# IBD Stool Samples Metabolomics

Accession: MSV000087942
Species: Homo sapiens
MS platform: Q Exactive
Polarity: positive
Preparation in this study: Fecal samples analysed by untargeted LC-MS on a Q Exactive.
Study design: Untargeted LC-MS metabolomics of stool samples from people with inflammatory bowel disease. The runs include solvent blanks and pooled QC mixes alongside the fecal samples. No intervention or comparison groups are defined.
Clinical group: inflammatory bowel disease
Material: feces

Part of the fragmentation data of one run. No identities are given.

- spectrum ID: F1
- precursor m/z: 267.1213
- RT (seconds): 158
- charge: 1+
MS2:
57.0705: 5
67.0547: 3
69.0704: 6
70.0657: 3
72.0813: 6
81.0702: 4
86.0604: 4
86.0967: 5
95.0494: 3
95.0858: 5
109.1017: 5
110.0716: 3
120.0813: 4
121.1018: 3
135.0811: 4
137.0607: 3
152.0713: 5
167.1069: 4
177.0551: 6
191.0708: 3
203.0721: 3
215.1426: 3
221.0817: 3
221.1171: 4
222.1129: 5
233.1551: 3
249.1128: 6
267.1213: 100

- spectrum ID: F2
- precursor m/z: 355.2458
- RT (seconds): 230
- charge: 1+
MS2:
79.0544: 2
81.0701: 5
90.9768: 5
91.8906: 2
93.0698: 2
95.0858: 3
99.0442: 2
105.0701: 4
107.0858: 3
109.1015: 4
119.0859: 3
119.8579: 2
131.0859: 2
133.1015: 3
135.1172: 4
145.1016: 3
149.1329: 2
159.1171: 3
173.1327: 3
201.1647: 2
219.1387: 2
220.9347: 2
229.1590: 2
305.8177: 2
319.8543: 2
338.0818: 2
352.8513: 2
355.2459: 100

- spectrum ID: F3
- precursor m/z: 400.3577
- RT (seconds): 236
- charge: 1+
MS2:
71.0859: 3
81.0701: 2
83.0494: 2
84.0810: 1
93.0700: 1
95.0856: 3
97.0651: 2
101.0599: 3
107.0857: 2
113.8830: 2
123.0805: 2
129.0549: 2
135.1169: 2
201.1125: 2
204.9929: 2
400.3578: 100

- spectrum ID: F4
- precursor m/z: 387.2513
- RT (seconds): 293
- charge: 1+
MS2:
53.9896: 4
69.9060: 5
80.1019: 4
80.9481: 7
86.0726: 5
87.0443: 6
88.0163: 5
89.0598: 13
95.0857: 8
109.1015: 7
117.8582: 6
119.0855: 6
133.0865: 7
135.1174: 5
163.1482: 6
219.7956: 5
247.0368: 5
372.3256: 6
387.2509: 100

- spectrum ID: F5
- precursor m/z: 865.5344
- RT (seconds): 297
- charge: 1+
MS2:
80.9481: 100
82.9451: 12
437.2641: 13
438.2681: 3
473.2411: 21
473.3239: 9
474.2443: 5
474.3271: 2
475.2384: 3

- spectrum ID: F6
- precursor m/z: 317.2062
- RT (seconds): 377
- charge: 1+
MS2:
56.9446: 5
62.9822: 10
70.8763: 6
81.0702: 7
83.0858: 8
88.1057: 6
90.9768: 16
95.0857: 9
97.0650: 14
101.0601: 18
111.0443: 6
120.0867: 6
123.0811: 5
124.1028: 5
149.8660: 6
161.9016: 6
182.8954: 9
317.2064: 100

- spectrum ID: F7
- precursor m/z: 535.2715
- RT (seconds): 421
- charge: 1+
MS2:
66.0028: 4
66.0901: 5
87.9114: 5
89.0599: 7
134.1659: 6
202.8443: 6
373.0149: 5
397.4623: 5
435.2549: 16
447.2170: 5
457.3555: 5
507.2775: 11
535.2717: 100

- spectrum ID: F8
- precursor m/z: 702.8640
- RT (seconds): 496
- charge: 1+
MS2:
90.9767: 45
158.9643: 55
213.1967: 2
226.9517: 100
227.9551: 4
294.9391: 6
362.9267: 12
430.9151: 3
